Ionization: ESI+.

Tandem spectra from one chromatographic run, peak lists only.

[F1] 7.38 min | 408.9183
* 195.1230 -> 1000
* 198.9636 -> 192
* 204.9578 -> 147
* 206.9073 -> 165
* 216.9156 -> 139
* 226.9478 -> 106
* 246.9481 -> 112
* 250.1809 -> 133
* 272.9471 -> 327
* 273.9867 -> 97
* 279.9250 -> 106
* 336.9012 -> 147
* 339.0675 -> 94
* 361.0472 -> 136
* 379.0252 -> 162
* 389.3285 -> 124
* 392.7400 -> 118
* 407.3406 -> 221

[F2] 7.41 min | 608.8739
* 200.9524 -> 500
* 206.9060 -> 219
* 225.0529 -> 246
* 226.9500 -> 1000
* 268.9017 -> 219
* 270.9724 -> 250
* 301.2016 -> 227
* 311.0563 -> 391
* 336.9260 -> 508
* 404.9125 -> 566
* 404.9179 -> 395
* 404.9453 -> 277
* 404.9558 -> 277
* 404.9651 -> 332
* 404.9698 -> 254
* 431.9329 -> 207
* 470.9146 -> 203
* 472.9002 -> 520

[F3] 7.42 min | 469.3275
* 200.9534 -> 354
* 216.9224 -> 153
* 245.1178 -> 433
* 246.1198 -> 129
* 252.9548 -> 89
* 262.9202 -> 426
* 283.1785 -> 1000
* 288.9214 -> 136
* 294.9174 -> 186
* 294.9376 -> 129
* 320.8692 -> 183
* 320.9904 -> 134
* 327.2041 -> 102
* 342.9652 -> 111
* 350.8862 -> 146
* 450.7810 -> 109
* 467.5390 -> 89
* 469.3293 -> 621

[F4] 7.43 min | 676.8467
* 200.9543 -> 247
* 218.9187 -> 139
* 226.9501 -> 1000
* 242.9277 -> 141
* 262.9185 -> 122
* 272.9437 -> 120
* 294.9276 -> 102
* 346.9243 -> 132
* 356.9045 -> 136
* 362.9261 -> 113
* 378.9477 -> 129
* 465.2295 -> 97
* 466.9268 -> 97
* 472.8968 -> 226
* 495.2571 -> 199
* 540.8941 -> 109
* 543.1005 -> 115
* 663.4530 -> 134

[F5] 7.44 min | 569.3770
* 198.9550 -> 209
* 200.9472 -> 92
* 226.9504 -> 1000
* 227.9543 -> 94
* 272.9753 -> 115
* 295.9405 -> 94
* 320.9348 -> 96
* 327.1986 -> 140
* 343.0073 -> 111
* 362.9301 -> 326
* 371.2330 -> 314
* 372.2289 -> 131
* 388.9139 -> 131
* 424.9926 -> 96
* 436.8212 -> 92
* 471.7843 -> 127
* 492.8452 -> 123
* 569.3839 -> 733

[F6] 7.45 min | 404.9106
* 195.1269 -> 329
* 200.9507 -> 1000
* 200.9758 -> 479
* 217.0464 -> 192
* 220.9325 -> 377
* 226.8915 -> 186
* 250.9259 -> 198
* 256.9708 -> 234
* 267.9316 -> 311
* 267.9669 -> 299
* 271.0704 -> 192
* 280.8862 -> 192
* 289.1977 -> 210
* 311.0517 -> 204
* 325.0698 -> 222
* 339.0416 -> 192
* 345.1317 -> 186
* 402.3467 -> 234

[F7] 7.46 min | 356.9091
* 204.0034 -> 169
* 209.1783 -> 175
* 211.1289 -> 169
* 220.9325 -> 1000
* 220.9701 -> 175
* 221.0816 -> 175
* 221.9405 -> 175
* 222.8994 -> 195
* 224.8715 -> 201
* 227.0414 -> 201
* 281.1325 -> 221
* 288.9293 -> 701
* 292.1966 -> 188
* 319.2613 -> 182
* 322.8215 -> 175
* 338.3418 -> 279
* 354.1221 -> 175
* 354.2345 -> 221

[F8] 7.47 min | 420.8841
* 208.8817 -> 168
* 211.8992 -> 100
* 216.9240 -> 246
* 217.0081 -> 104
* 220.9327 -> 164
* 225.9126 -> 114
* 226.9518 -> 1000
* 235.9428 -> 107
* 239.1490 -> 525
* 286.9451 -> 111
* 298.2777 -> 114
* 319.9921 -> 143
* 320.7867 -> 104
* 322.9673 -> 161
* 342.8681 -> 107
* 355.0013 -> 179
* 355.0172 -> 311
* 356.0259 -> 118

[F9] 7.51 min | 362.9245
* 199.8746 -> 86
* 204.0340 -> 83
* 207.9182 -> 93
* 208.8859 -> 117
* 212.9724 -> 86
* 224.9335 -> 86
* 225.0554 -> 389
* 225.9195 -> 89
* 226.0530 -> 120
* 226.9516 -> 1000
* 232.9286 -> 86
* 236.8749 -> 80
* 260.8725 -> 96
* 265.9183 -> 80
* 292.9035 -> 105
* 295.9531 -> 86
* 300.8743 -> 83
* 346.7147 -> 117

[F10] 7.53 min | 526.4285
* 198.9563 -> 278
* 198.9707 -> 151
* 221.1394 -> 224
* 225.0529 -> 178
* 226.9531 -> 830
* 246.8542 -> 143
* 264.9083 -> 147
* 275.8939 -> 255
* 312.8226 -> 139
* 314.9407 -> 154
* 327.1981 -> 1000
* 327.2547 -> 151
* 329.0500 -> 174
* 334.9283 -> 193
* 349.8057 -> 143
* 389.8875 -> 220
* 511.3953 -> 197
* 526.4324 -> 205

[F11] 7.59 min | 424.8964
* 203.0737 -> 261
* 220.9360 -> 686
* 226.9503 -> 100
* 239.1473 -> 522
* 239.1763 -> 110
* 240.1490 -> 98
* 245.1172 -> 1000
* 245.1416 -> 250
* 246.1188 -> 176
* 246.1302 -> 134
* 262.9767 -> 106
* 283.7180 -> 85
* 288.9062 -> 104
* 288.9236 -> 767
* 331.9196 -> 127
* 357.1580 -> 106
* 416.9625 -> 74
* 423.3101 -> 89

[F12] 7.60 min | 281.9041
* 197.0066 -> 174
* 197.9273 -> 198
* 201.0949 -> 138
* 202.0534 -> 138
* 203.0684 -> 329
* 204.9490 -> 138
* 208.9769 -> 174
* 210.0981 -> 210
* 214.9294 -> 150
* 216.9224 -> 168
* 219.0990 -> 162
* 220.0608 -> 527
* 221.1863 -> 180
* 238.0496 -> 138
* 250.1781 -> 1000
* 279.0932 -> 365
* 280.0920 -> 796
* 280.1047 -> 557

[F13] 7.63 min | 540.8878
* 200.9528 -> 743
* 200.9755 -> 135
* 225.0571 -> 202
* 226.9509 -> 696
* 226.9799 -> 132
* 242.9230 -> 125
* 270.9842 -> 145
* 288.9153 -> 140
* 322.8835 -> 137
* 334.8423 -> 130
* 336.9246 -> 1000
* 346.9592 -> 132
* 352.8986 -> 142
* 362.9151 -> 135
* 362.9308 -> 125
* 404.9170 -> 402
* 465.8057 -> 107
* 472.8927 -> 132

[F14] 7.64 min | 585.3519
* 198.9607 -> 469
* 200.9560 -> 313
* 218.8974 -> 246
* 226.9501 -> 1000
* 232.9077 -> 324
* 242.9557 -> 257
* 256.9645 -> 302
* 268.9298 -> 268
* 289.6977 -> 251
* 330.8595 -> 262
* 334.9354 -> 279
* 381.9521 -> 257
* 418.9747 -> 296
* 487.9036 -> 257
* 543.8864 -> 313
* 551.4962 -> 251
* 551.5034 -> 374
* 585.3586 -> 291

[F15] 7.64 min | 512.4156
* 225.0479 -> 564
* 226.9517 -> 757
* 232.9730 -> 229
* 257.9631 -> 250
* 266.8802 -> 236
* 267.9260 -> 364
* 272.9437 -> 257
* 306.8885 -> 336
* 310.9194 -> 357
* 310.9315 -> 293
* 317.8952 -> 236
* 327.1968 -> 1000
* 364.7979 -> 314
* 397.9448 -> 293
* 462.9889 -> 250
* 467.8060 -> 357
* 471.7922 -> 293
* 485.1927 -> 243

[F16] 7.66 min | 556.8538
* 198.9547 -> 223
* 216.9284 -> 386
* 218.9213 -> 186
* 225.0502 -> 177
* 226.9519 -> 1000
* 272.9448 -> 191
* 284.9624 -> 323
* 327.0158 -> 264
* 352.9017 -> 527
* 352.9180 -> 295
* 361.0201 -> 232
* 362.9204 -> 327
* 371.2341 -> 323
* 414.9182 -> 205
* 420.8924 -> 259
* 422.8885 -> 205
* 423.8288 -> 205
* 424.8974 -> 200

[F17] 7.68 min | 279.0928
* 194.9899 -> 28
* 196.1031 -> 34
* 198.0091 -> 23
* 201.0467 -> 260
* 204.0187 -> 28
* 205.0630 -> 29
* 210.9821 -> 23
* 214.9316 -> 23
* 218.0207 -> 53
* 219.0513 -> 128
* 219.0741 -> 23
* 220.0426 -> 28
* 220.0635 -> 68
* 226.8961 -> 24
* 236.0298 -> 28
* 238.0461 -> 45
* 266.9102 -> 24
* 279.0918 -> 1000

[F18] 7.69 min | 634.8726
* 211.0444 -> 106
* 220.9358 -> 176
* 226.9502 -> 1000
* 226.9624 -> 485
* 227.9527 -> 133
* 284.9518 -> 160
* 294.8764 -> 141
* 294.9637 -> 106
* 362.8636 -> 138
* 362.9281 -> 976
* 362.9518 -> 141
* 373.9355 -> 133
* 430.8583 -> 138
* 430.9110 -> 488
* 430.9292 -> 263
* 498.8804 -> 168
* 498.9159 -> 114
* 501.8681 -> 114

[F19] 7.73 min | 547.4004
* 198.9519 -> 83
* 204.9631 -> 71
* 211.0253 -> 232
* 225.0505 -> 123
* 226.9515 -> 394
* 272.9440 -> 137
* 305.1374 -> 1000
* 305.1766 -> 74
* 306.1432 -> 179
* 323.1284 -> 67
* 323.1527 -> 402
* 342.9239 -> 86
* 399.7883 -> 84
* 400.9063 -> 75
* 479.2241 -> 87
* 489.3518 -> 82
* 489.8095 -> 82
* 507.8150 -> 68

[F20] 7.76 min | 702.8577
* 198.9560 -> 49
* 216.9209 -> 60
* 220.9343 -> 121
* 226.9511 -> 1000
* 228.9555 -> 58
* 242.9245 -> 56
* 267.9216 -> 48
* 362.9319 -> 126
* 371.1577 -> 52
* 371.2247 -> 56
* 430.9088 -> 130
* 430.9153 -> 182
* 430.9229 -> 133
* 452.8390 -> 51
* 498.9044 -> 87
* 498.9177 -> 61
* 566.8890 -> 78
* 568.8895 -> 59

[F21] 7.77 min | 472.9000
* 200.9517 -> 1000
* 200.9682 -> 175
* 200.9799 -> 230
* 204.9534 -> 102
* 216.9257 -> 125
* 219.8678 -> 96
* 225.0540 -> 149
* 226.9496 -> 936
* 267.1039 -> 157
* 284.9441 -> 99
* 289.9349 -> 93
* 294.9229 -> 359
* 306.8475 -> 163
* 335.2975 -> 93
* 336.9308 -> 122
* 342.9680 -> 108
* 379.0222 -> 163
* 413.2728 -> 146

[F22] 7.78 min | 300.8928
* 201.1861 -> 228
* 209.1539 -> 157
* 221.2341 -> 110
* 227.1198 -> 173
* 229.1545 -> 165
* 231.9764 -> 181
* 233.1109 -> 228
* 243.2024 -> 189
* 245.1223 -> 1000
* 245.1543 -> 291
* 247.2416 -> 213
* 250.8338 -> 110
* 252.9207 -> 173
* 254.1907 -> 181
* 257.0370 -> 189
* 281.8105 -> 110
* 283.2128 -> 189
* 284.2701 -> 189

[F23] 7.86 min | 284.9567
* 198.0522 -> 600
* 199.1453 -> 950
* 199.9872 -> 300
* 210.9755 -> 400
* 220.0903 -> 600
* 226.0737 -> 750
* 227.0576 -> 575
* 227.9858 -> 700
* 230.8702 -> 675
* 241.1204 -> 525
* 244.9674 -> 600
* 245.9795 -> 450
* 247.1766 -> 700
* 251.1442 -> 1000
* 266.1080 -> 650
* 268.0845 -> 500
* 281.0376 -> 625
* 282.1165 -> 875

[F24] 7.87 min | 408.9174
* 195.1217 -> 1000
* 195.1324 -> 578
* 201.1579 -> 204
* 204.9884 -> 218
* 213.1311 -> 197
* 220.9356 -> 476
* 226.9526 -> 306
* 227.7963 -> 224
* 245.1184 -> 211
* 253.9955 -> 197
* 272.9472 -> 483
* 272.9584 -> 388
* 281.9056 -> 197
* 315.9249 -> 245
* 324.9566 -> 252
* 336.9365 -> 204
* 343.1523 -> 218
* 381.0365 -> 224

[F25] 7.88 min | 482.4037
* 204.0668 -> 173
* 226.9539 -> 614
* 278.9027 -> 203
* 280.8862 -> 167
* 283.1727 -> 1000
* 284.1742 -> 254
* 284.7917 -> 188
* 345.0865 -> 305
* 345.9333 -> 264
* 366.8841 -> 167
* 370.8473 -> 167
* 372.2311 -> 188
* 378.9477 -> 208
* 387.9893 -> 330
* 395.3655 -> 173
* 402.9309 -> 183
* 427.3765 -> 167
* 465.3622 -> 264

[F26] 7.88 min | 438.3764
* 200.9430 -> 112
* 226.9478 -> 136
* 232.9093 -> 388
* 239.1502 -> 1000
* 240.1563 -> 248
* 242.9232 -> 115
* 254.8978 -> 161
* 254.9185 -> 112
* 272.9083 -> 154
* 300.8901 -> 213
* 304.8932 -> 143
* 304.9078 -> 168
* 304.9245 -> 171
* 314.9353 -> 147
* 322.8835 -> 157
* 342.9911 -> 196
* 385.9258 -> 122
* 403.3340 -> 150

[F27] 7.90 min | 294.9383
* 203.0817 -> 215
* 203.1101 -> 289
* 209.1274 -> 198
* 221.1157 -> 207
* 221.1271 -> 215
* 223.0777 -> 240
* 225.0563 -> 537
* 226.9544 -> 1000
* 227.0253 -> 223
* 228.9645 -> 248
* 236.1968 -> 298
* 262.9734 -> 207
* 265.0777 -> 231
* 265.1475 -> 248
* 279.1673 -> 248
* 293.1000 -> 240
* 293.1734 -> 339
* 293.2049 -> 273

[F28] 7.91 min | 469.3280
* 200.9528 -> 812
* 227.9488 -> 188
* 229.0920 -> 212
* 245.1112 -> 365
* 245.1281 -> 335
* 246.1476 -> 194
* 263.9212 -> 253
* 265.7960 -> 194
* 275.8936 -> 276
* 283.1753 -> 1000
* 288.9308 -> 306
* 332.1207 -> 182
* 336.9196 -> 194
* 388.9236 -> 282
* 414.8178 -> 218
* 453.7806 -> 259
* 466.5465 -> 194
* 469.3307 -> 724

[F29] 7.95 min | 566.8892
* 225.0481 -> 272
* 226.0548 -> 93
* 226.9535 -> 1000
* 226.9814 -> 115
* 226.9952 -> 119
* 226.9988 -> 151
* 294.9291 -> 139
* 294.9593 -> 111
* 302.9143 -> 161
* 306.8600 -> 88
* 361.0247 -> 221
* 362.8659 -> 95
* 362.9242 -> 795
* 388.0190 -> 93
* 390.9427 -> 102
* 430.9120 -> 323
* 431.9145 -> 162
* 431.9372 -> 117

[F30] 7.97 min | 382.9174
* 195.1222 -> 140
* 196.1331 -> 77
* 200.9524 -> 107
* 203.0694 -> 1000
* 204.0700 -> 140
* 237.1251 -> 117
* 245.0081 -> 77
* 246.9793 -> 102
* 248.9415 -> 97
* 251.1733 -> 75
* 271.9482 -> 77
* 286.9272 -> 122
* 303.3034 -> 85
* 313.9038 -> 142
* 333.0504 -> 132
* 353.0628 -> 82
* 381.2935 -> 115
* 381.3384 -> 77

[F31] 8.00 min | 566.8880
* 198.9550 -> 180
* 200.9529 -> 98
* 225.0521 -> 193
* 225.0690 -> 76
* 226.9523 -> 1000
* 226.9682 -> 146
* 227.9637 -> 70
* 256.9600 -> 76
* 270.9255 -> 75
* 281.9074 -> 82
* 284.9630 -> 75
* 294.9427 -> 129
* 304.9252 -> 67
* 350.9031 -> 66
* 362.9250 -> 550
* 371.2287 -> 98
* 430.9114 -> 321
* 494.8895 -> 70

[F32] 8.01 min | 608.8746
* 200.9535 -> 500
* 200.9764 -> 187
* 216.9222 -> 317
* 225.0551 -> 491
* 226.9509 -> 1000
* 270.9683 -> 196
* 272.9356 -> 226
* 294.9355 -> 239
* 336.9055 -> 244
* 336.9325 -> 756
* 404.9135 -> 783
* 413.9162 -> 187
* 434.8762 -> 235
* 466.8871 -> 187
* 472.9102 -> 370
* 474.9380 -> 165
* 528.9418 -> 191
* 540.9065 -> 222

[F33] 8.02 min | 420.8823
* 195.1232 -> 372
* 216.9225 -> 1000
* 220.9496 -> 171
* 225.0873 -> 146
* 226.9536 -> 568
* 227.1752 -> 196
* 239.1508 -> 462
* 281.2378 -> 171
* 288.9556 -> 171
* 291.2057 -> 151
* 300.9141 -> 151
* 301.2116 -> 146
* 306.9212 -> 191
* 347.8215 -> 151
* 350.9690 -> 151
* 378.8762 -> 146
* 387.2320 -> 151
* 419.2287 -> 161

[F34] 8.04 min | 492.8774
* 208.0705 -> 111
* 220.9407 -> 249
* 225.0530 -> 180
* 226.9514 -> 495
* 227.0167 -> 141
* 232.8952 -> 141
* 232.9037 -> 148
* 256.9651 -> 125
* 268.9599 -> 121
* 283.1764 -> 184
* 288.9191 -> 1000
* 300.8936 -> 154
* 314.8918 -> 108
* 322.9783 -> 115
* 356.9031 -> 125
* 357.1475 -> 203
* 436.8656 -> 111
* 465.9845 -> 148

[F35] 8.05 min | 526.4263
* 198.9573 -> 238
* 216.9214 -> 273
* 226.9506 -> 989
* 226.9660 -> 191
* 245.1193 -> 117
* 270.9767 -> 139
* 272.9412 -> 107
* 288.9269 -> 150
* 320.9469 -> 101
* 327.1999 -> 1000
* 328.1940 -> 117
* 328.2232 -> 156
* 329.2007 -> 101
* 334.9341 -> 178
* 414.8947 -> 107
* 466.8077 -> 104
* 483.8165 -> 126
* 526.4221 -> 148

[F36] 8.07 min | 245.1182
* 200.9712 -> 197
* 202.0816 -> 181
* 210.1136 -> 181
* 214.1133 -> 126
* 214.1648 -> 283
* 216.0305 -> 213
* 217.0216 -> 268
* 221.9884 -> 102
* 225.2366 -> 110
* 226.0852 -> 197
* 226.1784 -> 1000
* 227.0829 -> 165
* 227.1844 -> 118
* 228.0020 -> 94

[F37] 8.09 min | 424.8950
* 198.9494 -> 48
* 203.0694 -> 130
* 208.8817 -> 61
* 218.9166 -> 63
* 220.9326 -> 441
* 220.9481 -> 101
* 226.9514 -> 84
* 238.9400 -> 63
* 239.1482 -> 279
* 240.1501 -> 51
* 244.9219 -> 48
* 245.1150 -> 1000
* 246.1193 -> 183
* 247.1172 -> 51
* 280.9170 -> 57
* 288.9229 -> 649
* 288.9435 -> 105
* 355.0272 -> 69

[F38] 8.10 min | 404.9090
* 195.1182 -> 177
* 200.9518 -> 1000
* 209.9162 -> 148
* 225.1080 -> 128
* 240.9279 -> 144
* 270.9746 -> 181
* 300.0331 -> 128
* 311.0379 -> 202
* 338.0058 -> 123
* 339.0331 -> 169
* 339.1599 -> 144
* 347.9928 -> 144
* 355.0561 -> 119
* 358.0246 -> 128
* 370.2668 -> 144
* 379.0259 -> 268
* 397.7829 -> 123
* 402.3481 -> 119

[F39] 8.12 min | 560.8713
* 200.9504 -> 201
* 218.9223 -> 145
* 220.9355 -> 789
* 225.0530 -> 322
* 226.9542 -> 1000
* 246.9447 -> 180
* 288.9231 -> 869
* 288.9394 -> 301
* 290.8697 -> 242
* 327.0418 -> 145
* 354.9304 -> 145
* 355.0014 -> 183
* 356.9096 -> 384
* 357.1468 -> 170
* 361.0298 -> 270
* 409.8567 -> 204
* 424.8901 -> 239
* 424.9112 -> 246

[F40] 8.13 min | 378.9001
* 195.1224 -> 1000
* 196.1223 -> 147
* 199.1265 -> 147
* 222.1458 -> 120
* 226.8915 -> 139
* 232.0763 -> 187
* 242.9251 -> 203
* 250.0859 -> 275
* 250.9914 -> 127
* 254.8891 -> 227
* 261.2163 -> 131
* 261.9120 -> 135
* 292.9454 -> 131
* 310.9194 -> 124
* 311.1327 -> 127
* 323.0963 -> 195
* 337.9797 -> 279
* 352.0007 -> 155

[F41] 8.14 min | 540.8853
* 200.9514 -> 762
* 220.9348 -> 263
* 226.9549 -> 1000
* 239.9689 -> 112
* 249.9152 -> 148
* 265.0344 -> 126
* 266.9122 -> 132
* 267.9354 -> 112
* 272.9386 -> 123
* 306.8582 -> 140
* 311.0409 -> 146
* 327.2016 -> 370
* 330.8449 -> 241
* 336.9282 -> 546
* 377.1469 -> 112
* 404.9178 -> 319
* 474.8510 -> 126
* 489.8164 -> 171

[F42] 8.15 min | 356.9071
* 202.0860 -> 208
* 220.9326 -> 1000
* 220.9814 -> 188
* 221.0338 -> 181
* 222.8788 -> 295
* 222.9885 -> 282
* 227.1290 -> 188
* 234.1146 -> 181
* 238.9385 -> 215
* 247.1116 -> 195
* 266.1630 -> 188
* 271.0099 -> 228
* 288.9176 -> 651
* 296.0400 -> 188
* 305.3196 -> 188
* 322.3651 -> 195
* 338.3598 -> 201
* 355.0849 -> 201

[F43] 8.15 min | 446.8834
* 196.9271 -> 372
* 208.9494 -> 427
* 213.1176 -> 221
* 225.0506 -> 207
* 226.9494 -> 1000
* 242.9232 -> 386
* 242.9391 -> 565
* 243.9381 -> 359
* 244.9234 -> 276
* 258.1943 -> 207
* 262.9312 -> 255
* 269.1368 -> 310
* 310.9037 -> 248
* 310.9761 -> 221
* 323.8317 -> 234
* 350.9064 -> 365
* 371.8857 -> 276
* 389.1170 -> 241

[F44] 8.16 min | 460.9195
* 198.9550 -> 847
* 199.9872 -> 299
* 200.9515 -> 540
* 220.9314 -> 219
* 225.1172 -> 219
* 226.9516 -> 1000
* 226.9666 -> 285
* 246.9793 -> 380
* 263.9101 -> 241
* 273.8878 -> 241
* 275.8395 -> 270
* 288.9244 -> 234
* 334.8631 -> 241
* 378.9059 -> 263
* 388.9208 -> 212
* 389.2433 -> 219
* 391.0157 -> 241
* 423.3699 -> 248

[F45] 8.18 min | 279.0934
* 199.9958 -> 22
* 200.0954 -> 22
* 201.0487 -> 235
* 201.0739 -> 48
* 202.0588 -> 29
* 203.0718 -> 33
* 204.0055 -> 26
* 204.1284 -> 25
* 204.9227 -> 27
* 206.0770 -> 26
* 214.0169 -> 23
* 219.0591 -> 163
* 221.0838 -> 26
* 222.0408 -> 32
* 225.7561 -> 29
* 250.1782 -> 37
* 277.1707 -> 27
* 279.0939 -> 1000

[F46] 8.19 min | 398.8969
* 196.1309 -> 227
* 202.9945 -> 227
* 205.0958 -> 273
* 213.9341 -> 297
* 246.9312 -> 328
* 260.9022 -> 234
* 262.9248 -> 1000
* 263.2713 -> 242
* 263.9290 -> 680
* 272.9462 -> 328
* 277.9078 -> 234
* 296.2955 -> 250
* 301.9413 -> 445
* 328.9619 -> 234
* 329.3285 -> 258
* 340.9248 -> 305
* 366.2188 -> 242
* 372.9580 -> 242

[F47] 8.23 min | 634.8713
* 225.0529 -> 192
* 226.9536 -> 1000
* 246.9673 -> 133
* 256.9594 -> 159
* 267.0996 -> 131
* 286.9487 -> 109
* 294.9174 -> 164
* 308.9072 -> 107
* 332.8906 -> 114
* 361.0267 -> 153
* 362.9298 -> 659
* 362.9597 -> 105
* 363.9235 -> 122
* 430.9073 -> 496
* 453.3694 -> 109
* 488.9708 -> 118
* 496.9979 -> 114
* 498.9151 -> 140

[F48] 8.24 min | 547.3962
* 203.0643 -> 50
* 211.0251 -> 44
* 216.9263 -> 55
* 226.9489 -> 311
* 262.9363 -> 56
* 272.9501 -> 67
* 288.9280 -> 100
* 305.1383 -> 1000
* 305.1852 -> 56
* 306.1430 -> 152
* 323.1117 -> 47
* 323.1451 -> 412
* 324.1528 -> 86
* 331.9227 -> 44
* 336.7941 -> 53
* 337.8025 -> 47
* 341.9227 -> 54
* 478.9344 -> 47

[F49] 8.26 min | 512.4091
* 198.9570 -> 373
* 221.1385 -> 211
* 225.0480 -> 441
* 226.9507 -> 1000
* 232.8972 -> 311
* 242.9240 -> 491
* 246.9496 -> 323
* 272.9804 -> 298
* 288.9114 -> 497
* 306.8955 -> 329
* 308.9009 -> 255
* 308.9491 -> 224
* 327.2009 -> 640
* 336.9280 -> 329
* 354.8109 -> 267
* 377.8505 -> 317
* 458.7868 -> 267
* 489.8083 -> 273

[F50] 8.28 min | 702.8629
* 225.0547 -> 143
* 226.9351 -> 167
* 226.9509 -> 1000
* 226.9715 -> 117
* 227.9472 -> 152
* 242.9227 -> 100
* 246.9432 -> 95
* 265.0412 -> 89
* 281.9087 -> 100
* 294.9415 -> 141
* 362.9233 -> 219
* 362.9520 -> 123
* 430.9160 -> 493
* 498.8933 -> 238
* 498.9088 -> 160
* 498.9154 -> 112
* 520.9011 -> 123
* 634.8738 -> 87

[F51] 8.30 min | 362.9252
* 205.9847 -> 92
* 216.9178 -> 67
* 219.0265 -> 84
* 226.0483 -> 67
* 226.9053 -> 67
* 226.9516 -> 1000
* 226.9724 -> 219
* 227.9811 -> 90
* 240.2393 -> 76
* 243.1117 -> 76
* 253.0717 -> 90
* 266.8952 -> 90
* 273.9410 -> 98
* 281.1377 -> 81
* 283.0119 -> 90
* 284.0533 -> 104
* 309.1835 -> 95
* 336.8943 -> 70

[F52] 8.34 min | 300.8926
* 195.1182 -> 242
* 203.9356 -> 219
* 204.9183 -> 172
* 213.0841 -> 188
* 224.9417 -> 258
* 240.2108 -> 203
* 245.1158 -> 680
* 245.1192 -> 1000
* 263.1844 -> 188
* 265.2297 -> 258
* 265.2522 -> 172
* 266.1879 -> 195
* 266.2579 -> 195
* 268.1772 -> 172
* 283.1432 -> 211
* 285.2413 -> 172
* 298.3412 -> 180
* 299.1667 -> 188

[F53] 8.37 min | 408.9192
* 195.1266 -> 1000
* 196.1309 -> 269
* 198.9565 -> 600
* 204.9524 -> 415
* 220.9328 -> 569
* 225.0535 -> 308
* 226.9422 -> 485
* 226.9565 -> 577
* 239.9310 -> 238
* 272.9385 -> 508
* 272.9498 -> 769
* 274.8970 -> 277
* 277.9529 -> 308
* 311.0358 -> 331
* 339.0342 -> 646
* 339.1442 -> 323
* 393.2892 -> 246
* 406.3436 -> 254

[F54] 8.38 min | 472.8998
* 198.9616 -> 90
* 200.9520 -> 1000
* 200.9883 -> 95
* 204.9121 -> 83
* 216.9212 -> 111
* 225.0539 -> 121
* 226.9515 -> 654
* 236.8795 -> 83
* 243.1546 -> 76
* 267.9792 -> 88
* 270.9763 -> 161
* 294.9201 -> 104
* 336.9274 -> 159
* 343.9638 -> 83
* 383.7696 -> 85
* 470.3346 -> 147
* 471.3133 -> 135
* 471.3287 -> 90

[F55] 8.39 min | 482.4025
* 208.8812 -> 127
* 226.9565 -> 284
* 260.9294 -> 96
* 278.8946 -> 109
* 283.1737 -> 1000
* 284.1746 -> 138
* 284.1862 -> 129
* 288.9202 -> 161
* 300.8956 -> 113
* 306.8542 -> 79
* 347.9427 -> 79
* 367.0585 -> 86
* 369.9834 -> 109
* 387.9865 -> 138
* 413.9760 -> 98
* 415.8067 -> 83
* 422.7937 -> 81
* 465.3983 -> 106

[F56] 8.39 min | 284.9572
* 200.9712 -> 563
* 203.0904 -> 646
* 204.9468 -> 667
* 210.0959 -> 667
* 211.0599 -> 500
* 217.1930 -> 625
* 223.2103 -> 542
* 228.9576 -> 458
* 237.1694 -> 458
* 241.1632 -> 458
* 241.9650 -> 542
* 243.9908 -> 542
* 244.9051 -> 437
* 245.1255 -> 500
* 251.1785 -> 1000
* 251.1951 -> 479
* 269.2462 -> 625
* 283.2231 -> 625

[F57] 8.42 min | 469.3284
* 200.9465 -> 446
* 200.9607 -> 211
* 225.0542 -> 211
* 226.9478 -> 343
* 245.1156 -> 686
* 245.1611 -> 252
* 253.9564 -> 145
* 262.9306 -> 384
* 264.9554 -> 215
* 274.8970 -> 145
* 283.1760 -> 1000
* 288.9221 -> 289
* 330.9033 -> 190
* 331.9256 -> 194
* 332.9237 -> 174
* 334.8882 -> 211
* 374.9561 -> 153
* 469.3235 -> 442

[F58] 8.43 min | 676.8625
* 200.9512 -> 371
* 201.9551 -> 224
* 225.0580 -> 300
* 226.9510 -> 1000
* 226.9670 -> 287
* 242.9246 -> 211
* 288.9213 -> 553
* 336.9271 -> 375
* 362.9218 -> 245
* 388.9238 -> 181
* 404.9047 -> 734
* 430.9073 -> 228
* 472.8961 -> 439
* 473.9083 -> 203
* 490.8726 -> 211
* 495.2875 -> 203
* 607.3984 -> 232
* 664.4603 -> 257

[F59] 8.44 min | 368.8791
* 227.1267 -> 230
* 232.9097 -> 1000
* 232.9356 -> 193
* 244.8644 -> 207
* 245.0968 -> 222
* 245.1160 -> 207
* 254.9028 -> 378
* 254.9209 -> 200
* 255.0016 -> 237
* 256.9462 -> 215
* 268.2599 -> 215
* 299.9509 -> 215
* 300.8902 -> 207
* 301.2034 -> 615
* 306.2243 -> 215
* 317.0278 -> 222
* 322.8388 -> 222
* 325.9314 -> 207

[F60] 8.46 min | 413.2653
* 196.0712 -> 193
* 210.9021 -> 243
* 210.9739 -> 156
* 216.9235 -> 252
* 219.1759 -> 243
* 226.9498 -> 564
* 234.9797 -> 142
* 253.0278 -> 151
* 278.8942 -> 174
* 282.9578 -> 170
* 301.1328 -> 390
* 301.1421 -> 381
* 318.9446 -> 216
* 325.0104 -> 211
* 330.1735 -> 147
* 345.0776 -> 151
* 345.0942 -> 229
* 413.2642 -> 1000
